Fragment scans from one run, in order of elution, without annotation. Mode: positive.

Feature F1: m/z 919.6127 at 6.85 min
m/z	Relative
104.1099	27
266.2833	22
339.2867	140
340.2898	46
420.2831	21
438.2985	152
439.2967	41
440.3090	40
462.2969	75
480.3065	293
481.3114	83
482.3583	999
483.3604	246
484.3611	39

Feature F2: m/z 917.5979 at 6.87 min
m/z	Relative
104.1092	61
284.2936	20
339.2883	230
340.2900	40
438.2963	188
439.2965	49
462.2957	78
480.3074	363
481.3112	58
482.3584	999
483.3610	200

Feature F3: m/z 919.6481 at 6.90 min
m/z	Relative
104.1098	97
184.0763	28
308.2902	23
339.2934	77
340.2923	58
420.2832	37
438.3002	89
439.3044	33
462.2903	22
463.2960	21
480.3412	999
480.4070	30
481.3445	414
482.2578	36
482.3596	680
483.3610	291
485.2692	33
502.3345	27
503.3337	24
522.3469	26
544.3350	64
545.3370	29

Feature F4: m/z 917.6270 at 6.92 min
m/z	Relative
104.1138	88
127.0550	78
233.1655	74
269.0826	75
284.2865	69
286.0729	69
339.2850	217
340.2813	73
341.2988	97
355.1996	74
438.2967	266
439.2963	107
456.7282	73
462.2917	245
480.3505	999
480.4062	131
481.3440	537
482.3487	295
483.3670	135
485.2735	70
495.3051	88
496.3288	78
511.2681	69
522.3544	141
544.3364	236
577.9272	69
600.8436	82
665.3891	70
689.7041	71
740.8546	93
743.5595	87
778.9011	81
797.5364	86
800.4748	85
854.9351	90
890.5421	88

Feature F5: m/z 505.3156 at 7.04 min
m/z	Relative
86.1004	75
104.1109	999
104.1334	43
125.0024	75
181.0282	40
184.0746	462
240.0991	75
365.3025	123
366.3076	27

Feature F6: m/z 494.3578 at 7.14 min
m/z	Relative
85.0321	91
98.9863	139
101.0780	66
104.1111	547
109.1020	64
125.0026	211
127.0375	56
142.9472	87
173.0217	66
181.0331	126
184.0738	999
199.0590	85
240.1031	163
242.1070	81
320.2525	60
322.3132	118
347.2578	66
353.3018	348
354.3078	118
436.2712	51

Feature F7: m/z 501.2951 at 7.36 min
m/z	Relative
119.0933	31
120.9662	25
131.0753	30
135.0938	42
140.0689	32
151.0742	28
153.0926	25
189.1677	24
195.0049	33
270.9280	21
313.2684	20
321.0680	27
341.3093	103
342.3032	35
361.2693	149
362.2747	47
381.3003	23
382.9737	27
388.2365	30
413.3756	24
443.2410	100
444.2433	28
461.2607	999
462.2640	187
482.3971	21
495.2407	43
499.3522	23

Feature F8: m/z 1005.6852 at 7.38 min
m/z	Relative
104.1105	34
341.3078	34
482.3231	110
483.3213	41
506.3604	24
524.3694	999
525.3719	266
526.3771	37
546.3541	37

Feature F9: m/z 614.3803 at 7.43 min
m/z	Relative
85.0537	70
95.0917	66
96.0471	65
98.9914	59
115.0433	57
119.0850	77
138.0572	999
139.0648	135
144.0682	75
168.0668	587
186.0753	349
187.0777	80
187.1463	96
204.0864	506
205.0864	55
212.2124	48
233.1518	72
252.2710	132
264.2693	682
265.2737	244
282.2781	145
311.1098	60
314.3036	54
366.1355	202
367.1379	65
490.4974	102
491.4996	85
502.4932	196
503.4952	78
504.5092	134
505.5104	81
520.5052	565
521.5096	475
522.5234	148
595.1966	50
611.4238	54

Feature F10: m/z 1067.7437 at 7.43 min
m/z	Relative
99.0493	63
104.1120	58
184.0711	102
204.0831	51
355.2637	57
382.2728	80
460.3121	61
470.3208	49
495.3451	76
501.3220	45
524.3871	56
546.3719	83
549.3201	49
583.4951	60
606.5517	75
608.4364	52
631.6354	47
710.5127	48
714.3373	48
740.5488	57
740.5834	51
766.5730	136
767.5662	69
768.6010	63
769.5924	66
779.4579	56
782.5585	52
796.6458	51
808.4869	50
808.5895	54
809.5684	53
836.5911	96
836.6410	44
879.0136	55
896.5618	46
1067.7418	999

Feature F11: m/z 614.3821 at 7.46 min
m/z	Relative
96.0467	41
97.1074	48
126.0543	75
138.0569	632
139.0584	62
140.0580	43
144.0653	69
168.0668	424
170.0701	45
171.1215	43
174.0768	49
186.0769	185
197.1541	56
204.0869	355
233.1502	164
247.2419	59
252.2711	66
256.2673	45
257.2648	44
264.2690	999
265.2668	218
266.2755	70
269.1354	48
282.2780	148
366.1392	260
381.3093	72
492.5003	46
502.5006	112
503.5040	76
504.5208	43
520.5076	605
521.5140	187
522.5112	42
529.1772	46
595.4409	54
605.3800	52

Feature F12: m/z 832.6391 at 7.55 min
m/z	Relative
104.1111	78
184.0753	116
473.2996	326
474.3033	88
532.3723	999
533.3755	291
534.3770	55

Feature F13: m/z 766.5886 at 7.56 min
m/z	Relative
155.0127	21
184.0745	999
185.0777	63
294.3134	166
295.3157	33
312.3263	96
392.2916	32
423.2852	34
448.3201	111
449.3203	27
466.3273	869
467.3325	234
468.3340	45
625.5154	20

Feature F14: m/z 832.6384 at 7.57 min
m/z	Relative
86.1011	21
93.0781	22
104.1102	101
146.9866	34
184.0743	516
185.0770	37
186.0793	34
361.2769	30
466.3265	21
471.2932	23
473.2973	344
474.3044	60
530.3568	101
531.3677	60
532.3727	999
533.3754	279
534.3794	61
649.5069	26
650.5195	36
829.6985	22
830.7026	32

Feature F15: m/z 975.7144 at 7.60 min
m/z	Relative
184.0748	58
466.3278	133
467.3314	36
508.3723	694
509.3766	198
510.2886	88
510.3893	999
511.3942	326
512.3817	34
532.3751	32
627.5367	21
779.1111	28

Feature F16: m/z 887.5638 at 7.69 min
m/z	Relative
91.1204	83
95.0836	67
109.1051	110
119.0903	58
163.1161	64
163.1526	71
175.1473	123
184.0766	346
203.1807	150
219.1328	68
261.1566	67
283.0160	105
284.0164	64
293.2852	68
297.1537	75
341.3041	332
342.3031	60
426.3509	78
492.3445	255
493.3553	67
494.3454	62
499.2360	68
606.5508	106
620.3763	60
623.4285	60
627.5353	999
628.5320	396
628.5877	66
629.5485	499
630.5579	135
721.3623	59
752.8448	59
783.4080	59
854.5190	85
883.7831	66
887.5569	67

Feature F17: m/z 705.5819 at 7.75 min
m/z	Relative
109.1044	20
184.0749	999
185.0777	66
247.2452	21
279.2715	49
338.2763	28
339.2891	291
340.2951	131
364.2595	39
365.2669	26
561.5192	36
563.5401	40
564.5349	52

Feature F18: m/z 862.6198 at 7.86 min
m/z	Relative
123.1167	78
175.1133	71
177.1697	87
184.0741	867
184.1015	91
185.0766	118
259.2019	84
260.1413	69
264.2701	114
314.2124	74
339.2921	75
361.2817	88
362.1513	95
387.2885	68
441.2838	63
503.3472	68
520.5132	312
520.6994	81
521.5067	139
601.5281	93
602.5106	157
603.5288	368
604.5341	162
605.5515	999
606.5606	107
620.3858	68
638.3084	73
664.7125	85
672.4698	79
678.5472	81
758.4634	69
820.5106	124
824.4830	64
845.6509	100
860.5477	67
862.6190	64

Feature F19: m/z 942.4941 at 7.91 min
m/z	Relative
138.0481	88
204.0863	488
204.1563	132
274.0980	217
292.1045	705
293.1035	128
366.1393	999
367.1452	160
401.2809	77
438.2048	79
452.3976	71
454.1476	79
519.3215	71
520.5048	367
521.5245	195
528.1826	196
539.5118	78
541.5334	86
546.2033	93
561.3196	68
569.2208	67
657.2333	724
657.5015	99
658.2314	83
670.6859	67
682.5671	99
731.2689	94
764.0346	71
764.5862	88
767.2973	82
768.0633	76
783.5851	140
844.6191	103
876.5833	76
923.5636	77
940.5729	89

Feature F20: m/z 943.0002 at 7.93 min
m/z	Relative
138.0557	66
184.0762	127
204.0872	243
215.0566	66
274.0979	284
283.2850	110
292.1087	135
353.1716	74
366.1382	999
366.1942	74
367.1430	80
454.1686	109
455.1584	101
466.2003	78
520.5047	300
521.5032	156
528.1920	128
538.5060	79
538.5498	83
540.5596	71
564.4289	67
569.2199	175
616.1783	75
629.2138	81
648.2186	70
657.2376	629
659.2372	76
700.5709	91
706.8740	67
731.2656	144
740.5798	127
755.5647	67
770.5994	73
844.6077	230
845.6359	124
902.5178	73

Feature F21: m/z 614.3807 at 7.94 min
m/z	Relative
98.0645	78
126.0565	58
127.0388	47
138.0571	999
139.0617	61
144.0678	109
145.1143	32
156.0653	38
168.0669	492
169.0687	88
184.0719	33
186.0793	240
187.0742	89
204.0879	396
205.0900	74
206.0936	37
252.2643	73
264.2677	744
265.2701	210
266.2800	82
282.2787	246
283.2776	54
359.1286	44
366.1388	246
426.8099	38
490.5006	76
491.4991	47
502.5002	238
503.5141	35
504.5005	121
520.5046	577
521.5009	150
522.5204	65
543.2545	39
597.4527	43
600.2768	33

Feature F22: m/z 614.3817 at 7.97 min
m/z	Relative
98.0626	33
115.0394	33
126.0609	116
137.1023	48
138.0573	923
139.0621	40
144.0673	40
149.1391	41
168.0677	524
169.0708	130
186.0773	265
204.0871	314
252.2810	39
264.2693	999
265.2710	217
282.2822	129
283.2814	35
301.2045	35
319.2249	31
328.3134	35
330.1314	67
339.2953	35
357.1555	33
366.1389	167
368.1393	90
410.7163	34
476.3994	31
490.4892	50
490.5532	35
491.4950	44
502.4961	254
503.4966	74
504.5088	65
520.5031	373
521.5179	205
522.5167	38

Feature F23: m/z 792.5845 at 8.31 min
m/z	Relative
146.9834	61
184.0745	999
185.0793	42
186.0796	20
265.2508	23
339.2919	29
352.2832	27
587.5399	62
588.5438	26
605.5473	487
606.5495	223
607.5602	47
609.5175	39
733.5105	224
734.5133	91
735.5237	57
788.6124	28
789.6121	31
790.6102	21
792.5852	248

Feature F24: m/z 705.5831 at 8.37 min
m/z	Relative
125.0032	20
135.1159	21
163.1537	22
184.0750	999
185.0790	47
261.2544	25
265.2526	40
266.2874	32
279.2669	45
308.2924	34
313.2720	35
338.2796	31
339.2884	456
340.2926	141
364.2585	49
365.2667	22
561.5215	25
563.5338	22
564.5344	40

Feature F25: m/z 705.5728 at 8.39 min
m/z	Relative
125.0075	44
184.0743	999
185.0775	55
265.2512	23
313.2737	25
338.2778	25
339.2875	309
340.2901	132
364.2603	50
365.2626	46
561.5170	23
563.5385	78
564.5372	42

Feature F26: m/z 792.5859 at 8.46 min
m/z	Relative
146.9837	100
184.0745	999
185.0775	81
352.2833	22
587.5407	70
588.5422	37
605.5487	375
606.5519	164
607.5560	36
609.5213	56
610.5254	24
731.4952	27
733.5125	331
734.5187	136
735.5243	69
788.6088	27
789.6156	29
790.5721	24
792.5855	371

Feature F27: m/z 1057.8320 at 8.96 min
m/z	Relative
184.0746	21
229.1620	20
293.2001	31
491.2098	29
496.3670	26
498.3043	22
514.5177	32
586.5208	25
666.4744	107
667.4758	87
724.5142	45
725.5561	999
726.5582	490
726.6908	20
726.8002	20
727.5599	149
728.5619	63
734.5760	23
740.5715	63
745.5899	25
748.6151	23
761.5715	23
766.5551	30
767.5751	31
768.5908	34
782.5783	60
783.5648	31
784.5681	33
808.6037	25
837.7003	23
853.4854	21
859.5936	21

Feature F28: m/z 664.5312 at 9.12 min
m/z	Relative
97.0961	73
184.0742	999
185.0797	146
197.0857	79
279.1969	56
424.2042	88
433.0956	55
491.3762	62
504.5182	62
522.5084	134
523.5276	125
524.4904	82
551.3611	56
645.4200	82

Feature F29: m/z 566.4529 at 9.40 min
m/z	Relative
104.1092	636
113.1408	52
125.0004	271
126.0100	115
183.2093	71
184.0739	706
185.0732	113
191.9902	59
199.0347	73
281.2935	68
282.2780	332
283.2746	108
299.3066	59
309.3332	90
311.3138	89
335.1540	65
473.1826	92
548.4304	64
564.6065	99
566.4487	999

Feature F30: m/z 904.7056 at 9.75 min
m/z	Relative
125.0515	56
184.0761	999
265.1635	65
288.1335	58
297.3071	57
325.0038	64
371.2298	43
415.2523	41
479.3494	63
488.0676	51
590.4318	41
620.4926	62
627.5259	74
629.5370	95
695.4203	45
719.6312	85
721.4554	39
724.6743	45
748.4852	68
766.5845	45
900.6717	87
901.5333	43
902.1751	78
902.7045	117
904.7151	125

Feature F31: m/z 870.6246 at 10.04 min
m/z	Relative
184.0732	999
185.0729	96
592.6547	92
608.5808	56
611.5325	91
808.6005	112
812.5635	87

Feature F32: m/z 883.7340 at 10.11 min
m/z	Relative
125.0000	45
184.0756	999
185.0757	252
305.9789	45
357.3258	37
389.3016	33
396.1173	34
573.3093	31
613.4692	55
634.4081	69
697.4620	35
783.5697	35
813.1535	54
827.5662	49
879.6675	59
880.7117	63
881.7136	121

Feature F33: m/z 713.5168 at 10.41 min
m/z	Relative
135.1183	59
184.0740	999
216.1314	56
221.0877	66
263.2368	57
280.3026	76
293.2859	58
296.2863	59
339.2921	149
363.2872	49
378.2750	59
445.1190	70
461.2088	73
575.5012	446
575.5521	59
576.5046	207
644.5194	52
713.5201	55

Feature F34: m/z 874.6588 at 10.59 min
m/z	Relative
139.0616	31
183.8215	30
184.0748	999
185.0805	82
283.9910	43
294.0234	43
496.2068	37
590.4852	36
592.4639	29
671.6248	61
693.4989	29
758.5859	47
806.5645	53
808.5847	33
813.5757	96
815.5978	44
817.4765	49
817.5920	43
817.6441	41
872.6656	80

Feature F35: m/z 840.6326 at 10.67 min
m/z	Relative
97.0811	86
123.0804	47
184.0745	999
185.0822	59
207.9956	42
258.1104	49
291.2236	40
337.2856	104
341.0140	41
423.2419	52
631.5479	49
637.5455	60
653.5228	57
655.5801	45
659.5401	40
697.7331	46
701.4101	60
725.4708	56
781.5232	58
784.5389	50
785.5488	88
786.5324	51
786.7715	59
836.6129	65
838.6252	64

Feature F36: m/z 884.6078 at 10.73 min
m/z	Relative
177.9256	30
184.0767	278
185.0712	37
318.1660	35
594.4932	28
823.5093	44
881.7062	35
884.6064	999

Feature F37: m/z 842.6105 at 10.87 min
m/z	Relative
184.0753	999
207.2059	55
245.2263	49
335.2303	49
475.3456	50
524.3784	67
698.6642	54
783.5278	136
784.5454	63
785.3552	69
785.5515	134
787.5186	48
839.6249	49
840.6663	64

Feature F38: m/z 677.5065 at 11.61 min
m/z	Relative
145.0927	33
184.0745	373
207.2127	37
255.1157	27
299.2537	40
308.2633	53
318.2067	33
335.1879	25
348.2537	25
394.3473	30
435.2850	121
464.2886	27
490.2421	31
504.3971	25
537.4653	25
538.4916	25
544.4656	41
551.3278	25
552.3271	30
572.5940	27
574.4838	27
577.5282	31
590.4688	96
591.4708	28
601.4208	28
615.5115	60
616.5002	23
660.4980	50
675.5417	31
677.5066	999

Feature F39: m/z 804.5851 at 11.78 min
m/z	Relative
120.9678	64
146.9859	106
163.1484	56
164.0249	88
184.0732	999
184.1258	62
185.0752	40
186.0706	59
203.1802	43
307.2975	52
330.3102	58
359.2748	64
361.2668	98
362.2703	73
366.3786	61
387.2803	92
393.2552	56
399.2088	58
465.2416	63
589.5607	71
601.5708	52
603.5070	43
621.4758	40
623.4990	105
641.6062	43
661.5533	105
661.6032	59
685.6010	76
744.4732	54
747.5175	78
747.6986	41
749.5167	190
749.6153	50

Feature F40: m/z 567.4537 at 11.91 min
m/z	Relative
99.0286	70
107.0948	70
116.0606	103
132.1059	108
137.1044	57
140.1093	120
168.1071	62
172.0798	83
192.0762	66
219.1666	66
273.2673	65
281.2934	113
282.2769	231
310.3086	116
348.3672	118
350.3796	423
351.3810	94
355.2141	73
362.3759	66
365.3222	74
391.3363	148
403.3279	55
408.3625	999
409.2270	64
409.3680	313
410.3546	142
411.3618	64
419.3286	87
420.3209	81
420.3537	54
464.4456	318
465.4469	101
466.4473	74
521.4589	156
535.3982	56
567.4473	445

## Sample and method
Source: Homo sapiens
MS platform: maXis
This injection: method: Bruker maXis Impact II, C18 reversed-phase LC-MS/MS; clinical group: cystic fibrosis; extract: ethyl acetate and methanol; material: sputum
Dataset: Longitudinal CF Sputum Samples
Tags: Cystic Fibrosis
MassIVE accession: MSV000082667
